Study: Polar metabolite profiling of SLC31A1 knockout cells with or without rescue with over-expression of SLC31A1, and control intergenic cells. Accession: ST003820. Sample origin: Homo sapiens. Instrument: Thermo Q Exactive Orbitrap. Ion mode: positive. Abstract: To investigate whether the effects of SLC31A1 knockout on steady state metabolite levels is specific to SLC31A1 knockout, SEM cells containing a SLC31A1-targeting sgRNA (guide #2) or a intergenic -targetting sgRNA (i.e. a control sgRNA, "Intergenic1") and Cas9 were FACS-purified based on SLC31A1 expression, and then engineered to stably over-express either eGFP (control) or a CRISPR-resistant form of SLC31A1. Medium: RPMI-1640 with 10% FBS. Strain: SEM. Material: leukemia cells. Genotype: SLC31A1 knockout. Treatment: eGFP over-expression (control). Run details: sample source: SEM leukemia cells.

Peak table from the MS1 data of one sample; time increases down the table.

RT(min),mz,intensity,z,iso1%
1.79,556.303,1.5e6,-,-
1.79,508.303,1.2e6,-,-
1.79,393.259,9.1e5,-,-
1.79,312.101,8.8e5,-,-
1.79,728.557,7.7e5,-,-
1.79,78.284,7.5e5,-,-
1.79,574.350,6.2e5,-,-
1.79,409.281,5.4e5,-,-
1.79,81.617,5.3e5,-,-
1.79,468.389,4.9e5,-,-
1.82,550.350,2.2e6,1,33
1.82,721.557,2.0e6,-,-
1.82,554.287,1.8e6,-,-
1.82,787.666,1.2e6,-,-
1.82,822.634,1.1e6,-,-
1.82,665.531,1.1e6,-,-
1.82,803.634,8.0e5,-,-
1.82,329.005,6.7e5,-,-
1.84,470.068,2.8e6,1,24
1.84,344.157,2.5e6,-,-
1.84,415.211,1.8e6,-,-
1.84,302.171,1.8e6,-,-
1.84,572.335,1.8e6,-,-
1.84,275.127,1.6e6,-,-
1.84,528.272,1.6e6,-,-
1.84,144.102,1.5e6,-,-
1.84,291.122,1.5e6,-,-
1.84,448.328,1.4e6,-,-
1.84,392.254,1.3e6,-,-
1.84,307.153,1.1e6,-,-
1.84,432.238,1.0e6,-,-
1.84,318.191,1.0e6,-,-
1.84,275.112,1.0e6,-,-
1.84,620.392,1.0e6,-,-
1.84,149.064,9.4e5,-,-
1.84,812.675,9.0e5,-,-
1.84,241.143,8.8e5,-,-
1.84,320.170,8.5e5,-,-
1.84,360.224,8.3e5,-,-
1.84,327.008,7.8e5,-,-
